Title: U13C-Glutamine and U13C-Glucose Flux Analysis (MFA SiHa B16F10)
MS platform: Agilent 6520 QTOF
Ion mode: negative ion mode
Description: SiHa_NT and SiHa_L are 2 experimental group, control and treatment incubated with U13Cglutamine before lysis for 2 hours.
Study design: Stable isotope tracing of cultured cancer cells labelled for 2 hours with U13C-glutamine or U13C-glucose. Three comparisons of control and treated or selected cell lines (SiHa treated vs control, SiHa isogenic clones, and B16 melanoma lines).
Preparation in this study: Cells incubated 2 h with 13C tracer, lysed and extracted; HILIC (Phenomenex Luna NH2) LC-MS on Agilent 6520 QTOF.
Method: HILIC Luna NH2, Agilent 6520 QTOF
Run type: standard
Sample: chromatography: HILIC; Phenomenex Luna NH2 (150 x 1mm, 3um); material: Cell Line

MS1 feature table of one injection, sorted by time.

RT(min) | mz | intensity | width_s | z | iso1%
28.96 | 457.831 | 1.4e3 | 61 | - | -
28.96 | 533.812 | 1.1e3 | 75 | - | -
28.96 | 196.905 | 1.0e3 | 54 | - | -
28.96 | 393.154 | 7.2e2 | 8 | - | -
28.98 | 277.118 | 9.4e2 | 6 | - | -
28.98 | 209.069 | 8.2e2 | 13 | - | -
28.98 | 399.864 | 8.2e2 | 34 | - | -
28.98 | 489.296 | 7.9e2 | 7 | - | -
29.00 | 233.043 | 1.5e3 | 6 | - | -
29.01 | 447.271 | 1.1e3 | 24 | - | -
29.01 | 312.988 | 9.8e2 | 13 | - | -
29.03 | 661.199 | 1.1e3 | 72 | - | -
29.03 | 448.266 | 8.2e2 | 29 | - | -
29.03 | 304.167 | 7.6e2 | 13 | - | -
29.03 | 297.150 | 7.1e2 | 25 | - | -
29.05 | 719.212 | 1.2e3 | 28 | - | -
29.05 | 433.286 | 9.7e2 | 9 | - | -
29.05 | 209.934 | 7.2e2 | 10 | - | -
29.06 | 458.829 | 1.3e3 | 103 | - | -
29.06 | 141.016 | 7.2e2 | 22 | - | -
29.06 | 155.061 | 7.1e2 | 41 | - | -
29.08 | 415.874 | 1.2e3 | 76 | - | -
29.08 | 279.161 | 1.0e3 | 52 | - | -
29.08 | 413.824 | 9.1e2 | 13 | - | -
29.10 | 1041.040 | 1.1e3 | 50 | - | -
29.11 | 186.974 | 1.3e3 | 11 | - | -
29.13 | 465.122 | 1.6e3 | 7 | - | -
29.13 | 294.889 | 1.6e3 | 61 | - | -
29.13 | 195.033 | 1.6e3 | 64 | - | -
29.13 | 465.171 | 1.2e3 | 12 | - | -
29.13 | 312.902 | 1.2e3 | 58 | - | -
29.13 | 209.937 | 7.1e2 | 12 | - | -
29.15 | 150.934 | 1.1e3 | 78 | - | -
29.15 | 330.988 | 9.0e2 | 53 | - | -
29.15 | 212.076 | 8.1e2 | 20 | - | -
29.15 | 202.054 | 7.8e2 | 27 | - | -
29.15 | 277.123 | 7.5e2 | 8 | - | -
29.15 | 442.132 | 7.0e2 | 25 | - | -
29.16 | 120.035 | 9.4e2 | 21 | - | -
29.18 | 673.251 | 1.3e3 | 37 | - | -
29.18 | 440.114 | 1.2e3 | 62 | - | -
29.18 | 134.973 | 9.6e2 | 41 | - | -
29.18 | 268.153 | 9.4e2 | 28 | - | -
29.18 | 353.856 | 8.3e2 | 24 | - | -
29.18 | 407.258 | 7.5e2 | 8 | - | -
29.20 | 214.914 | 1.3e3 | 65 | - | -
29.20 | 186.973 | 1.2e3 | 85 | - | -
29.21 | 171.138 | 9.3e2 | 17 | - | -
29.21 | 318.890 | 9.3e2 | 43 | - | -
29.21 | 578.815 | 9.2e2 | 61 | - | -
29.23 | 465.144 | 1.6e3 | 14 | - | -
29.26 | 265.004 | 1.1e3 | 44 | - | -
29.26 | 361.187 | 1.1e3 | 17 | - | -
29.26 | 261.127 | 8.8e2 | 25 | - | -
29.26 | 413.824 | 8.4e2 | 8 | - | -
29.28 | 444.970 | 9.2e2 | 18 | - | -
29.28 | 380.974 | 8.4e2 | 21 | - | -
29.28 | 467.136 | 7.5e2 | 10 | - | -
29.30 | 457.832 | 1.7e3 | 39 | - | -
29.30 | 477.838 | 9.0e2 | 111 | - | -
29.30 | 175.161 | 7.6e2 | 45 | - | -
29.30 | 350.109 | 7.5e2 | 46 | - | -
29.30 | 457.285 | 7.1e2 | 15 | - | -
29.33 | 393.293 | 9.5e2 | 7 | - | -
29.33 | 475.295 | 8.3e2 | 13 | - | -
29.33 | 304.169 | 7.9e2 | 15 | - | -
29.35 | 272.105 | 7.8e2 | 8 | - | -
29.35 | 461.283 | 7.7e2 | 17 | - | -
29.36 | 432.261 | 1.1e3 | 10 | - | -
29.36 | 291.097 | 9.1e2 | 12 | - | -
29.36 | 1041.045 | 8.8e2 | 33 | - | -
29.38 | 306.077 | 8.9e2 | 43 | - | -
29.38 | 293.179 | 8.4e2 | 7 | - | -
29.38 | 358.878 | 8.4e2 | 7 | - | -
29.38 | 578.821 | 7.1e2 | 8 | - | -
29.41 | 98.953 | 7.5e2 | 36 | - | -
29.41 | 404.229 | 7.3e2 | 48 | - | -
29.43 | 279.161 | 9.4e2 | 11 | - | -
29.45 | 594.776 | 1.3e3 | 116 | - | -
29.45 | 455.836 | 1.0e3 | 138 | - | -
29.45 | 407.157 | 9.0e2 | 32 | - | -
29.45 | 263.105 | 8.4e2 | 18 | - | -
29.45 | 448.259 | 7.3e2 | 19 | - | -
29.46 | 312.987 | 1.0e3 | 26 | - | -
29.46 | 353.859 | 8.1e2 | 22 | - | -
29.48 | 455.838 | 7.5e2 | 12 | - | -
29.50 | 196.995 | 8.1e2 | 23 | - | -
29.51 | 354.856 | 1.3e3 | 33 | - | -
29.51 | 433.290 | 1.0e3 | 21 | - | -
29.51 | 209.935 | 9.0e2 | 24 | - | -
29.53 | 233.046 | 1.6e3 | 138 | - | -
29.53 | 413.824 | 7.9e2 | 14 | - | -
29.53 | 276.100 | 7.6e2 | 36 | - | -
29.55 | 413.878 | 8.9e2 | 12 | - | -
29.55 | 405.278 | 7.8e2 | 14 | - | -
29.56 | 433.285 | 9.0e2 | 13 | - | -
29.58 | 325.028 | 1.4e3 | 45 | - | -
29.58 | 277.122 | 8.7e2 | 29 | - | -
29.58 | 612.785 | 8.1e2 | 89 | - | -
29.60 | 361.188 | 1.1e3 | 14 | - | -
29.60 | 489.287 | 8.6e2 | 22 | - | -
29.60 | 254.907 | 8.6e2 | 20 | - | -
29.61 | 514.948 | 1.0e3 | 69 | 1 | 31
29.61 | 312.986 | 9.3e2 | 24 | - | -
29.61 | 437.974 | 8.0e2 | 52 | - | -
29.61 | 399.864 | 7.2e2 | 20 | - | -
29.61 | 295.155 | 7.0e2 | 17 | - | -
29.63 | 490.800 | 1.0e3 | 29 | - | -
29.63 | 407.265 | 9.2e2 | 44 | - | -
29.63 | 473.290 | 9.1e2 | 22 | - | -
29.63 | 407.159 | 8.8e2 | 6 | - | -
29.65 | 199.170 | 1.1e3 | 82 | - | -
29.65 | 291.100 | 1.1e3 | 22 | - | -
29.65 | 416.268 | 8.4e2 | 9 | - | -
29.66 | 407.153 | 9.8e2 | 5 | - | -
29.66 | 475.296 | 9.8e2 | 16 | - | -
29.66 | 272.101 | 8.2e2 | 13 | - | -
29.66 | 212.081 | 7.9e2 | 8 | - | -
29.66 | 235.109 | 7.9e2 | 16 | - | -
29.68 | 249.032 | 1.2e3 | 6 | - | -
29.68 | 265.005 | 9.9e2 | 11 | - | -
29.68 | 418.076 | 8.2e2 | 27 | - | -
29.68 | 465.297 | 8.2e2 | 23 | - | -
29.68 | 371.870 | 7.5e2 | 10 | - | -
29.68 | 446.251 | 7.4e2 | 9 | - | -
29.70 | 377.187 | 7.6e2 | 33 | - | -
29.71 | 405.285 | 7.5e2 | 5 | - | -
29.73 | 372.869 | 7.5e2 | 14 | - | -
29.75 | 279.162 | 9.3e2 | 9 | - | -
29.76 | 461.286 | 8.0e2 | 6 | - | -
29.78 | 432.263 | 1.2e3 | 32 | - | -
29.78 | 318.147 | 1.1e3 | 15 | - | -
29.78 | 209.070 | 8.6e2 | 14 | - | -
29.80 | 533.812 | 1.0e3 | 118 | - | -
29.81 | 518.848 | 9.7e2 | 142 | - | -
29.81 | 176.927 | 7.1e2 | 25 | - | -
29.83 | 268.154 | 1.1e3 | 19 | - | -
29.83 | 196.992 | 7.2e2 | 25 | - | -
29.86 | 407.158 | 8.0e2 | 12 | - | -
29.86 | 196.902 | 7.7e2 | 13 | - | -
29.88 | 457.829 | 1.3e3 | 30 | - | -
29.88 | 519.104 | 7.9e2 | 25 | - | -
29.91 | 325.027 | 1.2e3 | 44 | - | -
29.91 | 330.985 | 9.2e2 | 34 | - | -
29.93 | 536.806 | 1.3e3 | 133 | - | -
29.93 | 443.129 | 9.4e2 | 30 | - | -
29.93 | 354.856 | 8.5e2 | 16 | - | -
29.93 | 327.026 | 7.5e2 | 8 | - | -
29.93 | 442.138 | 7.2e2 | 22 | - | -
29.95 | 294.888 | 1.5e3 | 11 | - | -
29.95 | 291.100 | 8.5e2 | 22 | - | -
29.95 | 405.286 | 8.4e2 | 14 | - | -
29.96 | 416.264 | 1.1e3 | 16 | - | -
29.98 | 312.905 | 1.0e3 | 29 | - | -
29.98 | 199.171 | 8.3e2 | 50 | - | -
30.00 | 312.989 | 8.2e2 | 8 | - | -
30.03 | 535.808 | 1.6e3 | 113 | - | -
30.03 | 274.883 | 1.3e3 | 9 | - | -
30.03 | 265.004 | 8.2e2 | 11 | - | -
30.05 | 311.902 | 7.6e2 | 17 | - | -
30.06 | 830.288 | 8.5e2 | 48 | - | -
30.06 | 150.936 | 8.1e2 | 10 | - | -
30.08 | 192.068 | 1.4e3 | 12 | - | -
30.08 | 318.888 | 1.1e3 | 43 | - | -
30.08 | 578.815 | 8.6e2 | 63 | - | -
30.08 | 272.103 | 8.4e2 | 16 | - | -
30.10 | 795.311 | 1.4e3 | 54 | - | -
30.10 | 434.971 | 1.4e3 | 191 | - | -
30.10 | 475.297 | 7.8e2 | 14 | - | -
30.10 | 494.948 | 7.6e2 | 11 | - | -
30.10 | 268.151 | 7.2e2 | 18 | - | -
30.11 | 212.076 | 9.0e2 | 28 | - | -
30.11 | 312.983 | 8.7e2 | 16 | - | -
30.13 | 202.054 | 8.4e2 | 43 | - | -
30.15 | 465.145 | 1.5e3 | 7 | - | -
30.15 | 274.880 | 1.4e3 | 82 | - | -
30.15 | 416.267 | 1.0e3 | 53 | - | -
30.15 | 831.285 | 1.0e3 | 50 | - | -
30.16 | 406.161 | 1.6e3 | 5 | - | -
30.16 | 440.871 | 1.1e3 | 92 | - | -
30.16 | 268.155 | 7.7e2 | 6 | - | -
30.18 | 435.080 | 1.1e3 | 6 | - | -
30.18 | 134.973 | 9.4e2 | 19 | - | -
30.18 | 407.154 | 9.1e2 | 40 | - | -
30.18 | 354.854 | 8.6e2 | 51 | - | -
30.18 | 152.930 | 8.1e2 | 31 | - | -
30.18 | 265.008 | 7.8e2 | 7 | - | -
30.20 | 361.187 | 9.9e2 | 71 | - | -
30.21 | 829.285 | 1.2e3 | 53 | - | -
30.21 | 289.119 | 8.3e2 | 10 | - | -
30.21 | 443.136 | 8.3e2 | 12 | - | -
30.21 | 968.004 | 8.2e2 | 4 | - | -
30.23 | 458.830 | 9.2e2 | 45 | - | -
30.23 | 594.782 | 8.5e2 | 11 | - | -
30.25 | 447.270 | 8.8e2 | 74 | - | -
30.25 | 196.904 | 8.5e2 | 7 | - | -
30.25 | 175.163 | 7.5e2 | 53 | - | -
30.25 | 261.126 | 7.1e2 | 12 | - | -
30.26 | 329.092 | 1.3e3 | 6 | - | -
30.26 | 294.892 | 1.1e3 | 11 | - | -
30.28 | 294.890 | 1.2e3 | 38 | - | -
30.28 | 318.151 | 1.1e3 | 26 | - | -
30.28 | 880.018 | 1.1e3 | 13 | - | -
30.30 | 291.101 | 9.7e2 | 16 | - | -
30.30 | 272.102 | 9.5e2 | 11 | - | -
30.31 | 285.047 | 1.6e3 | 58 | - | -
30.31 | 195.035 | 8.8e2 | 8 | - | -
30.31 | 477.840 | 8.6e2 | 45 | - | -
30.31 | 437.971 | 7.2e2 | 27 | - | -
30.33 | 311.903 | 7.6e2 | 32 | - | -
30.35 | 334.141 | 8.0e2 | 6 | - | -
30.36 | 457.832 | 1.2e3 | 100 | - | -
30.36 | 443.128 | 1.0e3 | 18 | - | -
30.36 | 430.835 | 9.6e2 | 47 | - | -
30.36 | 327.026 | 8.1e2 | 13 | - | -
30.38 | 358.881 | 7.3e2 | 31 | - | -
30.41 | 287.911 | 1.1e3 | 126 | - | -
30.41 | 195.033 | 9.9e2 | 5 | - | -
30.41 | 517.091 | 8.8e2 | 30 | - | -
30.41 | 514.946 | 8.6e2 | 86 | - | -
30.41 | 600.237 | 7.1e2 | 33 | - | -
30.43 | 325.031 | 1.1e3 | 19 | - | -
30.43 | 254.905 | 9.9e2 | 9 | - | -
30.43 | 261.057 | 7.5e2 | 53 | - | -
30.43 | 272.100 | 7.4e2 | 6 | - | -
30.46 | 267.146 | 1.3e3 | 78 | - | -
30.46 | 196.903 | 8.2e2 | 8 | - | -
30.46 | 212.079 | 8.2e2 | 16 | - | -
30.46 | 312.988 | 7.5e2 | 22 | - | -
30.48 | 293.890 | 1.2e3 | 65 | - | -
30.48 | 312.902 | 9.2e2 | 40 | - | -
30.48 | 413.869 | 7.6e2 | 10 | - | -
30.51 | 318.148 | 1.0e3 | 14 | - | -
30.53 | 291.100 | 9.0e2 | 24 | - | -
30.53 | 519.103 | 8.6e2 | 25 | - | -
30.55 | 257.926 | 9.3e2 | 31 | - | -
30.55 | 141.016 | 8.6e2 | 20 | - | -
30.55 | 399.862 | 7.1e2 | 21 | - | -
30.56 | 209.068 | 1.1e3 | 53 | - | -
30.56 | 286.102 | 8.3e2 | 32 | - | -
30.58 | 120.037 | 1.3e3 | 114 | - | -
30.58 | 500.839 | 7.9e2 | 40 | - | -
30.60 | 199.169 | 7.8e2 | 29 | - | -
30.61 | 192.069 | 1.3e3 | 107 | - | -
30.61 | 195.032 | 1.0e3 | 10 | - | -
30.61 | 415.874 | 8.6e2 | 63 | - | -
30.61 | 494.951 | 7.6e2 | 13 | - | -
30.65 | 443.131 | 1.2e3 | 16 | - | -
30.65 | 261.127 | 7.9e2 | 37 | - | -
30.66 | 253.018 | 1.4e3 | 35 | - | -
30.66 | 463.320 | 8.0e2 | 6 | - | -
30.68 | 312.907 | 8.2e2 | 25 | - | -
30.70 | 212.076 | 1.0e3 | 22 | - | -
30.70 | 318.887 | 9.3e2 | 71 | - | -
30.70 | 326.028 | 8.7e2 | 15 | - | -
30.70 | 209.934 | 8.4e2 | 18 | - | -
30.70 | 330.988 | 7.6e2 | 27 | - | -
30.71 | 312.983 | 7.0e2 | 9 | - | -
30.73 | 294.888 | 1.0e3 | 34 | - | -
30.73 | 138.934 | 7.8e2 | 6 | - | -
30.73 | 195.035 | 7.4e2 | 6 | - | -
30.73 | 306.074 | 7.2e2 | 46 | - | -
30.76 | 465.149 | 1.6e3 | 34 | - | -
30.76 | 434.968 | 1.1e3 | 11 | - | -
30.76 | 241.219 | 7.4e2 | 7 | - | -
30.78 | 150.934 | 9.6e2 | 38 | - | -
30.80 | 334.142 | 1.3e3 | 39 | - | -
30.80 | 594.774 | 8.8e2 | 59 | - | -
30.81 | 264.005 | 8.9e2 | 7 | - | -
30.83 | 435.085 | 1.4e3 | 23 | - | -
30.85 | 220.064 | 7.1e2 | 8 | - | -
30.88 | 249.033 | 1.4e3 | 9 | - | -
30.88 | 463.323 | 1.0e3 | 61 | 1 | 39
30.88 | 327.026 | 8.7e2 | 20 | - | -
30.88 | 261.055 | 7.4e2 | 22 | - | -
30.88 | 329.090 | 7.1e2 | 7 | - | -
30.90 | 479.299 | 8.5e2 | 49 | - | -
30.93 | 326.031 | 1.3e3 | 19 | - | -
30.93 | 536.809 | 9.4e2 | 10 | 1 | 55
30.93 | 407.159 | 9.3e2 | 18 | - | -
30.95 | 263.101 | 7.4e2 | 15 | - | -
30.95 | 195.033 | 7.2e2 | 12 | - | -
30.96 | 214.915 | 9.9e2 | 61 | - | -
30.96 | 291.097 | 8.9e2 | 8 | - | -
30.98 | 325.026 | 1.3e3 | 9 | - | -
30.98 | 552.819 | 1.0e3 | 94 | - | -
30.98 | 265.005 | 7.7e2 | 23 | - | -
30.98 | 514.951 | 7.5e2 | 11 | - | -
31.00 | 318.152 | 1.0e3 | 9 | - | -
31.00 | 442.135 | 8.3e2 | 32 | - | -
31.01 | 194.930 | 1.6e3 | 26 | - | -
31.01 | 325.029 | 1.2e3 | 17 | - | -
31.01 | 318.149 | 1.2e3 | 40 | - | -
31.01 | 354.857 | 1.1e3 | 8 | - | -
31.01 | 361.191 | 9.3e2 | 38 | - | -
31.01 | 345.089 | 7.5e2 | 11 | - | -
31.03 | 209.068 | 9.4e2 | 23 | - | -
31.05 | 600.235 | 7.6e2 | 24 | - | -
31.05 | 209.936 | 7.2e2 | 12 | - | -
31.06 | 285.045 | 1.4e3 | 41 | - | -
31.08 | 195.032 | 8.2e2 | 11 | - | -
31.10 | 465.152 | 1.6e3 | 12 | - | -
31.10 | 407.157 | 1.0e3 | 83 | - | -
31.11 | 335.039 | 8.3e2 | 16 | - | -
31.11 | 312.986 | 8.1e2 | 48 | - | -
31.13 | 409.242 | 1.4e3 | 91 | - | -
31.15 | 430.834 | 8.4e2 | 75 | - | -
31.16 | 120.039 | 1.2e3 | 21 | - | -
31.18 | 264.007 | 1.0e3 | 56 | - | -
31.20 | 458.830 | 8.9e2 | 45 | - | -
31.20 | 455.833 | 8.4e2 | 17 | - | -
31.20 | 490.797 | 7.4e2 | 18 | - | -
31.20 | 141.016 | 7.4e2 | 27 | - | -
31.20 | 416.261 | 7.0e2 | 11 | - | -
31.21 | 259.918 | 7.2e2 | 30 | - | -
31.23 | 552.814 | 8.3e2 | 10 | 1 | 43
31.28 | 294.889 | 1.0e3 | 54 | - | -
31.28 | 277.118 | 8.1e2 | 10 | - | -
31.30 | 209.064 | 8.2e2 | 9 | - | -
31.30 | 202.054 | 7.4e2 | 70 | - | -
31.31 | 277.121 | 9.1e2 | 54 | - | -
31.31 | 152.931 | 7.9e2 | 41 | - | -
31.31 | 440.871 | 7.7e2 | 9 | - | -
31.31 | 413.874 | 7.1e2 | 7 | - | -
31.33 | 289.907 | 7.5e2 | 21 | - | -
31.35 | 326.032 | 1.3e3 | 36 | - | -
31.35 | 212.077 | 1.0e3 | 14 | - | -
31.36 | 291.102 | 1.1e3 | 24 | - | -
31.36 | 517.085 | 7.8e2 | 12 | - | -
31.36 | 430.836 | 7.7e2 | 24 | - | -
31.36 | 442.130 | 7.6e2 | 4 | - | -
31.38 | 290.060 | 7.9e2 | 52 | - | -
31.38 | 209.934 | 7.7e2 | 45 | - | -
31.38 | 121.030 | 7.1e2 | 51 | - | -
31.40 | 267.148 | 9.6e2 | 48 | - | -
31.40 | 968.000 | 7.2e2 | 89 | - | -
31.40 | 327.025 | 7.2e2 | 16 | - | -
31.41 | 318.148 | 1.0e3 | 46 | - | -
31.45 | 195.033 | 8.5e2 | 13 | - | -
31.45 | 519.105 | 7.3e2 | 38 | - | -
31.46 | 241.217 | 7.7e2 | 63 | - | -
31.48 | 435.082 | 1.6e3 | 71 | - | -
31.48 | 186.973 | 1.1e3 | 58 | - | -
31.48 | 257.926 | 8.5e2 | 58 | - | -
31.48 | 272.101 | 8.4e2 | 33 | - | -
31.53 | 329.092 | 7.1e2 | 45 | - | -
31.55 | 293.891 | 8.8e2 | 68 | - | -
31.55 | 294.893 | 7.4e2 | 14 | - | -
31.56 | 356.994 | 1.6e3 | 299 | - | -
31.56 | 465.150 | 1.5e3 | 6 | - | -
31.56 | 334.142 | 9.5e2 | 7 | - | -
31.56 | 93.036 | 8.0e2 | 10 | - | -
31.56 | 263.097 | 7.4e2 | 10 | - | -
31.56 | 353.134 | 7.2e2 | 15 | - | -
31.58 | 171.138 | 9.7e2 | 116 | - | -
31.60 | 249.033 | 1.5e3 | 17 | - | -
31.61 | 291.099 | 1.1e3 | 45 | - | -
31.65 | 352.857 | 1.7e3 | 13 | - | -
31.65 | 195.035 | 8.6e2 | 8 | - | -
31.68 | 364.888 | 9.5e2 | 24 | - | -
31.68 | 150.933 | 8.0e2 | 45 | - | -
31.70 | 212.080 | 1.2e3 | 11 | - | -
31.70 | 138.937 | 7.6e2 | 40 | - | -
31.71 | 533.810 | 7.3e2 | 24 | - | -
31.75 | 334.145 | 9.6e2 | 37 | - | -
31.76 | 212.075 | 9.3e2 | 32 | - | -
31.78 | 442.135 | 9.3e2 | 42 | - | -
31.78 | 276.098 | 7.3e2 | 18 | - | -
31.83 | 536.807 | 9.2e2 | 48 | - | -
31.83 | 494.959 | 7.2e2 | 9 | - | -
31.85 | 272.102 | 8.9e2 | 7 | - | -
31.86 | 465.150 | 1.4e3 | 20 | - | -
31.86 | 199.170 | 9.5e2 | 22 | - | -
31.86 | 214.912 | 7.0e2 | 14 | - | -
31.88 | 352.859 | 1.4e3 | 11 | - | -
31.88 | 264.009 | 8.0e2 | 6 | - | -
31.91 | 194.933 | 1.6e3 | 14 | - | -
31.91 | 393.288 | 7.2e2 | 14 | - | -
31.91 | 358.878 | 7.1e2 | 63 | - | -
31.95 | 286.102 | 9.3e2 | 60 | - | -
31.95 | 277.120 | 7.4e2 | 27 | - | -
31.98 | 329.089 | 8.2e2 | 8 | - | -
31.98 | 458.833 | 7.4e2 | 28 | - | -
32.00 | 332.270 | 1.5e3 | 161 | 1 | 29
32.01 | 121.029 | 7.1e2 | 43 | - | -
32.03 | 443.126 | 1.2e3 | 10 | - | -
32.05 | 318.886 | 7.6e2 | 6 | - | -
32.06 | 312.904 | 9.7e2 | 43 | - | -
32.06 | 175.161 | 7.3e2 | 66 | - | -
32.10 | 194.937 | 1.5e3 | 12 | - | -
32.13 | 233.925 | 1.5e3 | 16 | - | -
32.13 | 318.150 | 9.6e2 | 18 | - | -
32.13 | 264.007 | 7.8e2 | 45 | - | -
32.15 | 353.139 | 7.1e2 | 18 | - | -
32.16 | 212.077 | 9.0e2 | 30 | - | -
32.18 | 361.185 | 7.3e2 | 4 | - | -
32.20 | 440.872 | 7.4e2 | 50 | - | -
32.21 | 150.933 | 1.0e3 | 12 | - | -
32.23 | 325.028 | 1.4e3 | 72 | - | -
32.25 | 249.028 | 1.5e3 | 10 | - | -
